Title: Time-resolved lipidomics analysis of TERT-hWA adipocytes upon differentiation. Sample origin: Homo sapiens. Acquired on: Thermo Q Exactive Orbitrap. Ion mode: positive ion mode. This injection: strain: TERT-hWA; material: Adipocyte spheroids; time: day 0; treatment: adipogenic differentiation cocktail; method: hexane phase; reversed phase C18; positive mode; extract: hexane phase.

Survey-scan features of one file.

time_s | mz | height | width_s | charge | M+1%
1711 | 311.221 | 7.4e4 | 651 | - | -
1711 | 374.327 | 6.6e4 | 547 | - | -
1714 | 527.436 | 1.4e5 | 1022 | - | -
1714 | 429.319 | 5.7e4 | 24 | - | -
1717 | 276.181 | 8.4e4 | 568 | - | -
1717 | 702.537 | 6.9e4 | 308 | - | -
1717 | 355.173 | 6.6e4 | 366 | - | -
1717 | 400.885 | 6.2e4 | 143 | - | -
1717 | 585.477 | 5.4e4 | 48 | - | -
1717 | 336.238 | 5.1e4 | 40 | - | -
1719 | 428.199 | 1.6e5 | 782 | - | -
1719 | 348.202 | 8.3e4 | 485 | - | -
1719 | 538.164 | 7.0e4 | 470 | - | -
1719 | 279.194 | 6.5e4 | 34 | - | -
1719 | 367.210 | 6.5e4 | 125 | - | -
1722 | 301.901 | 1.1e5 | 718 | - | -
1722 | 388.860 | 7.8e4 | 273 | - | -
1722 | 470.813 | 7.5e4 | 600 | - | -
1722 | 751.563 | 6.2e4 | 58 | - | -
1722 | 360.238 | 6.2e4 | 45 | - | -
1722 | 305.172 | 5.9e4 | 56 | - | -
1722 | 268.199 | 5.6e4 | 37 | - | -
1722 | 329.211 | 5.3e4 | 19 | - | -
1722 | 688.522 | 5.2e4 | 45 | - | -
1722 | 291.157 | 4.9e4 | 19 | - | -
1725 | 470.247 | 1.2e5 | 592 | - | -
1725 | 317.305 | 9.7e4 | 937 | - | -
1725 | 371.102 | 5.8e4 | 135 | - | -
1725 | 415.317 | 5.4e4 | 56 | - | -
1725 | 285.206 | 5.2e4 | 32 | - | -
1727 | 252.998 | 1.7e5 | 608 | - | -
1727 | 297.131 | 1.2e5 | 581 | - | -
1727 | 453.399 | 9.9e4 | 803 | - | -
1727 | 290.196 | 6.3e4 | 159 | - | -
1727 | 284.332 | 5.9e4 | 34 | - | -
1727 | 330.191 | 5.7e4 | 26 | - | -
1727 | 363.231 | 5.1e4 | 26 | - | -
1727 | 389.113 | 4.9e4 | 29 | - | -
1732 | 387.136 | 6.8e4 | 193 | - | -
1732 | 339.178 | 6.6e4 | 268 | - | -
1735 | 283.152 | 1.4e5 | 592 | - | -
1735 | 332.207 | 1.3e5 | 848 | - | -
1735 | 295.190 | 7.2e4 | 491 | - | -
1735 | 269.075 | 5.6e4 | 34 | - | -
1735 | 286.165 | 5.4e4 | 98 | - | -
1735 | 364.257 | 5.2e4 | 29 | - | -
1735 | 365.194 | 4.7e4 | 32 | - | -
1738 | 290.277 | 5.2e4 | 37 | - | -
1740 | 478.179 | 9.9e4 | 675 | - | -
1740 | 317.136 | 8.5e4 | 709 | - | -
1740 | 276.217 | 6.6e4 | 523 | - | -
1740 | 257.175 | 6.4e4 | 204 | - | -
1740 | 257.211 | 5.9e4 | 50 | - | -
1740 | 680.867 | 5.7e4 | 32 | - | -
1740 | 493.895 | 5.3e4 | 56 | - | -
1743 | 454.294 | 5.4e4 | 16 | - | -
1746 | 495.834 | 7.1e4 | 255 | - | -
1748 | 288.181 | 1.1e5 | 1003 | - | -
1748 | 379.253 | 8.9e4 | 590 | - | -
1748 | 316.212 | 6.2e4 | 40 | - | -
1751 | 302.197 | 1.2e5 | 1167 | - | -
1751 | 333.000 | 1.1e5 | 621 | - | -
1751 | 278.132 | 8.8e4 | 533 | - | -
1751 | 352.234 | 6.9e4 | 111 | - | -
1751 | 425.907 | 6.6e4 | 355 | - | -
1751 | 344.035 | 4.6e4 | 16 | - | -
1754 | 300.202 | 1.6e5 | 1030 | - | -
1754 | 304.176 | 1.1e5 | 667 | - | -
1754 | 334.295 | 5.8e4 | 82 | - | -
1754 | 555.178 | 5.6e4 | 48 | - | -
1754 | 529.462 | 4.3e4 | 13 | - | -
1756 | 353.194 | 6.6e4 | 69 | - | -
1756 | 290.196 | 6.5e4 | 40 | - | -
1756 | 289.178 | 6.1e4 | 135 | - | -
1756 | 524.396 | 5.8e4 | 21 | - | -
1759 | 385.184 | 1.3e5 | 590 | - | -
1759 | 261.131 | 6.0e4 | 34 | - | -
1759 | 353.230 | 5.4e4 | 45 | - | -
1762 | 327.142 | 1.8e5 | 592 | - | -
1762 | 313.163 | 1.6e5 | 832 | - | -
1762 | 325.163 | 1.4e5 | 595 | - | -
1762 | 541.451 | 7.7e4 | 766 | - | -
1762 | 419.352 | 5.7e4 | 16 | - | -
1764 | 466.876 | 1.6e5 | 422 | - | -
1764 | 349.237 | 7.7e4 | 672 | - | -
1764 | 468.816 | 7.6e4 | 685 | - | -
1764 | 563.822 | 7.0e4 | 42 | - | -
1764 | 268.199 | 6.3e4 | 61 | - | -
1764 | 463.132 | 6.2e4 | 42 | - | -
1764 | 538.801 | 5.6e4 | 53 | - | -
1764 | 300.181 | 5.4e4 | 42 | - | -
1767 | 411.173 | 1.5e5 | 611 | - | -
1767 | 381.341 | 5.9e4 | 117 | - | -
1767 | 439.873 | 5.6e4 | 19 | - | -
1767 | 455.314 | 5.5e4 | 56 | - | -
1770 | 398.888 | 1.8e5 | 435 | - | -
1770 | 439.383 | 1.7e5 | 1011 | - | -
1772 | 260.194 | 9.7e4 | 752 | - | -
1772 | 341.195 | 8.1e4 | 592 | - | -
1772 | 454.293 | 5.1e4 | 29 | - | -
1772 | 688.521 | 4.7e4 | 26 | - | -
1775 | 288.217 | 6.2e4 | 77 | - | -
1775 | 408.333 | 5.8e4 | 66 | - | -
1775 | 326.254 | 5.1e4 | 32 | - | -
1777 | 585.450 | 7.4e4 | 384 | - | -
1777 | 562.521 | 7.3e4 | 117 | - | -
1777 | 310.201 | 6.5e4 | 109 | - | -
1777 | 297.205 | 6.0e4 | 64 | - | -
1780 | 297.279 | 7.4e4 | 493 | - | -
1780 | 399.250 | 6.1e4 | 132 | - | -
1780 | 272.259 | 5.6e4 | 77 | - | -
1780 | 269.075 | 5.3e4 | 26 | - | -
1780 | 405.264 | 5.1e4 | 24 | - | -
1783 | 325.200 | 1.0e5 | 592 | - | -
1783 | 281.136 | 1.0e5 | 669 | - | -
1783 | 416.374 | 6.2e4 | 85 | - | -
1783 | 477.333 | 6.0e4 | 130 | - | -
1783 | 389.269 | 5.6e4 | 40 | - | -
1783 | 594.603 | 5.5e4 | 42 | - | -
1783 | 659.514 | 4.9e4 | 37 | - | -
1785 | 584.474 | 1.6e5 | 977 | 1 | 35
1785 | 267.232 | 6.6e4 | 239 | - | -
1785 | 267.269 | 5.7e4 | 16 | - | -
1788 | 399.200 | 7.9e4 | 576 | - | -
1788 | 290.278 | 5.4e4 | 24 | - | -
1791 | 738.825 | 5.5e4 | 37 | - | -
1793 | 297.169 | 9.4e4 | 779 | - | -
1796 | 260.150 | 1.0e5 | 733 | - | -
1796 | 315.150 | 9.2e4 | 699 | - | -
1796 | 524.835 | 5.7e4 | 37 | - | -
1799 | 353.194 | 5.4e4 | 32 | - | -
1799 | 555.467 | 5.1e4 | 11 | - | -
1799 | 280.176 | 4.5e4 | 24 | - | -
1801 | 276.879 | 8.6e4 | 710 | - | -
1801 | 311.295 | 7.0e4 | 276 | - | -
1801 | 290.953 | 6.1e4 | 72 | - | -
1804 | 285.131 | 1.9e5 | 584 | - | -
1804 | 304.212 | 6.2e4 | 58 | - | -
1804 | 300.181 | 5.9e4 | 21 | - | -
1804 | 371.101 | 5.2e4 | 40 | - | -
1804 | 688.201 | 5.2e4 | 53 | - | -
1804 | 369.298 | 5.1e4 | 21 | - | -
1804 | 276.262 | 4.5e4 | 11 | - | -
1807 | 462.147 | 7.4e4 | 111 | - | -
1807 | 538.801 | 6.9e4 | 53 | - | -
1807 | 302.159 | 5.4e4 | 45 | - | -
1809 | 400.298 | 8.6e4 | 587 | - | -
1809 | 353.230 | 5.9e4 | 167 | - | -
1809 | 365.194 | 5.2e4 | 37 | - | -
1812 | 497.398 | 8.7e4 | 345 | - | -
1812 | 307.152 | 5.7e4 | 53 | - | -
1812 | 400.249 | 5.3e4 | 82 | - | -
1815 | 463.132 | 7.0e4 | 64 | - | -
1815 | 601.472 | 6.3e4 | 37 | - | -
1815 | 362.227 | 6.0e4 | 50 | - | -
1815 | 327.382 | 5.3e4 | 32 | - | -
1815 | 300.217 | 5.0e4 | 21 | - | -
1817 | 441.211 | 6.4e4 | 143 | - | -
1817 | 832.242 | 6.2e4 | 117 | - | -
1817 | 418.244 | 5.9e4 | 48 | - | -
1820 | 534.864 | 1.4e5 | 438 | - | -
1820 | 563.822 | 5.7e4 | 88 | - | -
1820 | 306.264 | 5.4e4 | 19 | - | -
1823 | 450.359 | 1.4e5 | 590 | - | -
1823 | 283.176 | 6.6e4 | 395 | - | -
1823 | 297.206 | 5.3e4 | 45 | - | -
1823 | 307.304 | 5.0e4 | 24 | - | -
1823 | 405.264 | 5.0e4 | 16 | - | -
1823 | 328.249 | 4.9e4 | 42 | - | -
1825 | 555.178 | 6.3e4 | 50 | - | -
1825 | 400.885 | 5.9e4 | 125 | - | -
1825 | 520.437 | 5.7e4 | 35 | - | -
1828 | 257.211 | 4.9e4 | 16 | - | -
1830 | 343.173 | 1.1e5 | 584 | - | -
1830 | 283.226 | 8.2e4 | 1025 | - | -
1830 | 273.139 | 5.7e4 | 45 | - | -
1830 | 326.255 | 5.1e4 | 82 | - | -
1833 | 272.150 | 1.7e5 | 715 | - | -
1833 | 301.988 | 5.6e4 | 24 | - | -
1833 | 410.940 | 5.3e4 | 37 | - | -
1836 | 276.262 | 5.4e4 | 32 | - | -
1838 | 384.208 | 1.6e5 | 715 | - | -
1838 | 560.424 | 4.4e4 | 11 | - | -
1841 | 279.180 | 6.8e4 | 310 | - | -
1841 | 307.152 | 5.9e4 | 58 | - | -
1841 | 524.835 | 5.3e4 | 48 | - | -
1844 | 964.786 | 5.2e4 | 29 | - | -
1844 | 264.910 | 4.9e4 | 42 | - | -
1844 | 777.814 | 4.9e4 | 56 | - | -
1844 | 546.915 | 4.8e4 | 29 | - | -
1846 | 478.927 | 6.4e4 | 194 | - | -
1846 | 371.885 | 4.4e4 | 19 | - | -
1849 | 265.142 | 9.9e4 | 600 | - | -
1849 | 290.196 | 6.4e4 | 82 | - | -
1849 | 320.872 | 5.4e4 | 13 | - | -
1849 | 279.194 | 5.3e4 | 50 | - | -
1849 | 267.269 | 5.0e4 | 24 | - | -
1852 | 422.327 | 1.4e5 | 590 | - | -
1852 | 306.944 | 1.3e5 | 363 | - | -
1852 | 604.791 | 7.1e4 | 32 | - | -
1852 | 405.264 | 5.2e4 | 24 | - | -
1854 | 672.526 | 6.7e4 | 236 | - | -
1857 | 267.158 | 1.3e5 | 720 | - | -
1857 | 670.838 | 8.6e4 | 228 | - | -
1857 | 278.269 | 8.0e4 | 587 | - | -
1860 | 351.178 | 6.9e4 | 329 | - | -
1860 | 346.032 | 6.3e4 | 50 | - | -
1860 | 538.146 | 6.3e4 | 16 | - | -
1862 | 253.142 | 1.2e5 | 795 | - | -
1862 | 638.657 | 4.9e4 | 40 | - | -
1865 | 309.131 | 1.0e5 | 712 | - | -
1865 | 279.121 | 7.6e4 | 252 | - | -
1865 | 303.985 | 6.9e4 | 361 | - | -
1865 | 562.521 | 6.8e4 | 98 | - | -
1865 | 441.211 | 6.5e4 | 93 | - | -
1865 | 298.246 | 6.0e4 | 32 | - | -
1865 | 281.211 | 5.4e4 | 109 | - | -
1868 | 658.511 | 1.4e5 | 984 | - | -
1868 | 331.224 | 1.0e5 | 928 | - | -
1868 | 293.196 | 9.3e4 | 1020 | - | -
1868 | 338.232 | 8.3e4 | 552 | - | -
1870 | 395.357 | 1.4e5 | 961 | - | -
1870 | 353.158 | 8.4e4 | 597 | - | -
1870 | 380.229 | 6.8e4 | 59 | - | -
1873 | 284.994 | 1.6e5 | 675 | - | -
1873 | 302.159 | 5.0e4 | 26 | - | -
1876 | 308.941 | 1.2e5 | 326 | - | -
1876 | 319.285 | 6.9e4 | 125 | - | -
1878 | 323.147 | 1.3e5 | 598 | - | -
1878 | 357.204 | 5.5e4 | 35 | - | -
1878 | 316.212 | 5.4e4 | 40 | - | -
1878 | 272.259 | 5.2e4 | 37 | - | -
1881 | 416.374 | 6.5e4 | 21 | - | -
1881 | 273.139 | 5.9e4 | 27 | - | -
1881 | 410.940 | 5.6e4 | 43 | - | -
1881 | 386.233 | 5.1e4 | 27 | - | -
1884 | 367.173 | 9.8e4 | 707 | - | -
1884 | 253.105 | 7.4e4 | 565 | - | -
1884 | 498.401 | 7.2e4 | 234 | - | -
1884 | 301.988 | 5.7e4 | 72 | - | -
1884 | 305.246 | 5.5e4 | 37 | - | -
1884 | 604.790 | 5.3e4 | 16 | - | -
1886 | 255.121 | 8.6e4 | 589 | - | -
1886 | 409.918 | 8.0e4 | 165 | - | -
1886 | 268.176 | 7.4e4 | 592 | - | -
1886 | 305.172 | 6.5e4 | 162 | - | -
1886 | 271.227 | 6.5e4 | 90 | - | -
1889 | 281.174 | 1.8e5 | 715 | - | -
1891 | 442.302 | 1.0e5 | 273 | - | -
1891 | 684.804 | 8.2e4 | 215 | - | -
1891 | 272.223 | 5.9e4 | 120 | - | -
1891 | 816.842 | 5.0e4 | 11 | - | -
1894 | 469.394 | 1.1e5 | 955 | - | -
1894 | 385.236 | 9.1e4 | 318 | - | -
1894 | 330.170 | 7.9e4 | 694 | - | -
1894 | 455.314 | 6.7e4 | 157 | - | -
1894 | 601.472 | 6.6e4 | 75 | - | -
1894 | 468.873 | 5.8e4 | 37 | - | -
1897 | 555.467 | 6.4e4 | 125 | - | -
1897 | 344.035 | 5.7e4 | 32 | - | -
1897 | 774.274 | 5.1e4 | 21 | - | -
1897 | 371.885 | 4.9e4 | 24 | - | -
1897 | 310.200 | 4.7e4 | 19 | - | -
1900 | 299.147 | 1.6e5 | 587 | - | -
1900 | 293.136 | 9.3e4 | 603 | - | -
1900 | 397.184 | 9.1e4 | 715 | - | -
1900 | 352.234 | 6.2e4 | 120 | - | -
1900 | 405.264 | 5.4e4 | 32 | - | -
1902 | 286.908 | 1.1e5 | 1185 | - | -
1902 | 309.168 | 9.0e4 | 715 | - | -
1902 | 381.341 | 6.0e4 | 101 | - | -
1902 | 631.809 | 5.8e4 | 29 | - | -
1902 | 332.897 | 5.5e4 | 19 | - | -
1902 | 311.295 | 5.5e4 | 101 | - | -
1902 | 536.861 | 5.0e4 | 21 | - | -
1908 | 415.273 | 1.8e5 | 276 | - | -
1908 | 276.145 | 6.3e4 | 114 | - | -
1908 | 371.101 | 6.2e4 | 77 | - | -
1910 | 344.228 | 1.3e5 | 1011 | - | -
1910 | 628.500 | 1.1e5 | 872 | - | -
1910 | 420.969 | 1.1e5 | 239 | - | -
1910 | 513.420 | 1.0e5 | 851 | - | -
1910 | 332.006 | 1.0e5 | 627 | - | -
1910 | 399.250 | 8.0e4 | 101 | - | -
1910 | 310.223 | 7.1e4 | 534 | - | -
1910 | 367.210 | 6.1e4 | 109 | - | -
1910 | 290.196 | 5.7e4 | 45 | - | -
1910 | 279.194 | 5.4e4 | 48 | - | -
1910 | 555.177 | 4.7e4 | 19 | - | -
1913 | 293.173 | 1.4e5 | 590 | - | -
1913 | 319.285 | 5.8e4 | 61 | - | -
1913 | 300.217 | 4.7e4 | 27 | - | -
1916 | 309.284 | 6.8e4 | 425 | - | -
1916 | 845.800 | 5.6e4 | 19 | - | -
1918 | 294.155 | 1.9e5 | 936 | - | -
1918 | 327.179 | 1.2e5 | 595 | - | -
1918 | 644.496 | 1.1e5 | 853 | - | -
1918 | 288.225 | 8.8e4 | 573 | - | -
1918 | 481.285 | 7.3e4 | 194 | - | -
1918 | 585.477 | 5.8e4 | 80 | - | -
1918 | 284.332 | 5.5e4 | 21 | - | -
1918 | 830.809 | 5.5e4 | 21 | - | -
1921 | 352.248 | 1.3e5 | 592 | - | -
1921 | 377.327 | 8.3e4 | 859 | - | -
1921 | 272.222 | 4.8e4 | 24 | - | -
1924 | 476.419 | 7.0e4 | 29 | - | -
1924 | 301.164 | 6.8e4 | 276 | - | -
1924 | 407.280 | 6.6e4 | 29 | - | -
1924 | 257.175 | 6.1e4 | 40 | - | -
1924 | 777.813 | 5.9e4 | 88 | - | -
1924 | 300.114 | 5.6e4 | 61 | - | -
1924 | 410.940 | 5.1e4 | 29 | - | -
1926 | 641.839 | 9.4e4 | 236 | - | -
1926 | 337.235 | 8.7e4 | 592 | - | -
1926 | 454.294 | 7.2e4 | 149 | - | -
1926 | 289.178 | 6.9e4 | 90 | - | -
1926 | 258.171 | 6.5e4 | 40 | - | -
1926 | 341.267 | 5.8e4 | 24 | - | -
1926 | 387.136 | 5.7e4 | 125 | - | -
1926 | 286.165 | 5.7e4 | 40 | - | -
1926 | 298.246 | 5.6e4 | 53 | - | -
1926 | 604.791 | 5.2e4 | 35 | - | -
1929 | 341.158 | 1.6e5 | 584 | - | -
1929 | 750.795 | 1.1e5 | 188 | - | -
1929 | 602.851 | 1.0e5 | 249 | - | -
1929 | 335.175 | 8.9e4 | 210 | - | -
1929 | 626.212 | 6.7e4 | 120 | - | -
1929 | 365.194 | 5.8e4 | 53 | - | -
1929 | 392.229 | 5.8e4 | 61 | - | -
1929 | 252.051 | 4.9e4 | 21 | - | -
1929 | 419.352 | 4.7e4 | 21 | - | -
1932 | 261.110 | 1.4e5 | 606 | - | -
1932 | 587.549 | 1.1e5 | 175 | - | -
1932 | 488.956 | 1.0e5 | 207 | - | -
1932 | 832.242 | 6.3e4 | 32 | - | -
1932 | 286.238 | 5.6e4 | 64 | - | -
1932 | 362.227 | 4.8e4 | 16 | - | -
1932 | 304.212 | 4.8e4 | 16 | - | -
1934 | 686.440 | 8.8e4 | 241 | - | -
1934 | 774.275 | 6.7e4 | 32 | - | -
1934 | 456.848 | 5.5e4 | 21 | - | -
1937 | 570.437 | 1.6e5 | 186 | - | -
1937 | 279.180 | 6.5e4 | 45 | - | -
1937 | 638.657 | 5.8e4 | 37 | - | -
1937 | 520.437 | 5.7e4 | 32 | - | -
1937 | 601.472 | 5.3e4 | 21 | - | -
1940 | 505.864 | 1.4e5 | 308 | - | -
1940 | 369.189 | 1.3e5 | 592 | - | -
1940 | 391.108 | 1.1e5 | 263 | - | -
1940 | 480.159 | 7.6e4 | 544 | - | -
1940 | 326.254 | 5.8e4 | 67 | - | -
1942 | 554.177 | 1.2e5 | 923 | - | -
1942 | 352.983 | 1.0e5 | 292 | - | -
1942 | 616.816 | 9.6e4 | 223 | - | -
1942 | 383.169 | 9.0e4 | 587 | - | -
1942 | 738.826 | 7.0e4 | 112 | - | -
1942 | 353.194 | 6.4e4 | 67 | - | -
1942 | 300.181 | 6.1e4 | 48 | - | -
1945 | 429.262 | 1.2e5 | 715 | - | -
1945 | 469.330 | 1.1e5 | 247 | - | -
1945 | 381.189 | 9.8e4 | 595 | - | -
1945 | 265.105 | 7.4e4 | 183 | - | -
1945 | 886.768 | 7.4e4 | 48 | - | -
1947 | 685.437 | 1.8e5 | 255 | - | -
1947 | 567.322 | 1.3e5 | 228 | - | -
1947 | 709.826 | 8.5e4 | 196 | - | -
1947 | 277.178 | 6.6e4 | 159 | - | -
1947 | 463.132 | 6.3e4 | 67 | - | -
1950 | 349.060 | 1.8e5 | 220 | - | -
1950 | 311.256 | 1.2e5 | 300 | - | -
1950 | 385.154 | 1.0e5 | 226 | - | -
1953 | 262.051 | 1.7e5 | 345 | - | -
1953 | 295.152 | 1.3e5 | 718 | - | -
1953 | 559.518 | 1.2e5 | 186 | - | -
1953 | 388.255 | 8.1e4 | 587 | - | -
1953 | 432.281 | 4.7e4 | 19 | - | -
1955 | 663.856 | 1.9e5 | 11 | - | -
1955 | 680.867 | 1.9e5 | 32 | - | -
1955 | 651.868 | 1.9e5 | 29 | - | -
1955 | 629.863 | 1.7e5 | 11 | - | -
1955 | 1032.772 | 1.7e5 | 11 | - | -
1955 | 694.833 | 1.7e5 | 40 | - | -
1955 | 719.855 | 1.5e5 | 32 | - | -
1955 | 748.855 | 1.4e5 | 16 | - | -
1955 | 355.282 | 1.3e5 | 167 | - | -
1955 | 830.809 | 1.2e5 | 19 | - | -
1955 | 313.236 | 1.2e5 | 318 | - | -
1955 | 787.841 | 1.1e5 | 19 | - | -
1955 | 399.309 | 1.1e5 | 199 | - | -
1955 | 443.335 | 1.0e5 | 186 | - | -
1955 | 762.821 | 1.0e5 | 69 | - | -
1955 | 315.179 | 1.0e5 | 146 | - | -
1955 | 898.797 | 9.9e4 | 13 | - | -
1955 | 345.898 | 9.9e4 | 11 | - | -
1955 | 884.831 | 9.6e4 | 16 | - | -
1955 | 816.843 | 9.4e4 | 13 | - | -
1955 | 923.816 | 8.7e4 | 11 | - | -
1955 | 269.075 | 7.9e4 | 160 | - | -
1955 | 329.230 | 5.8e4 | 19 | - | -
1958 | 277.911 | 1.6e5 | 19 | - | -
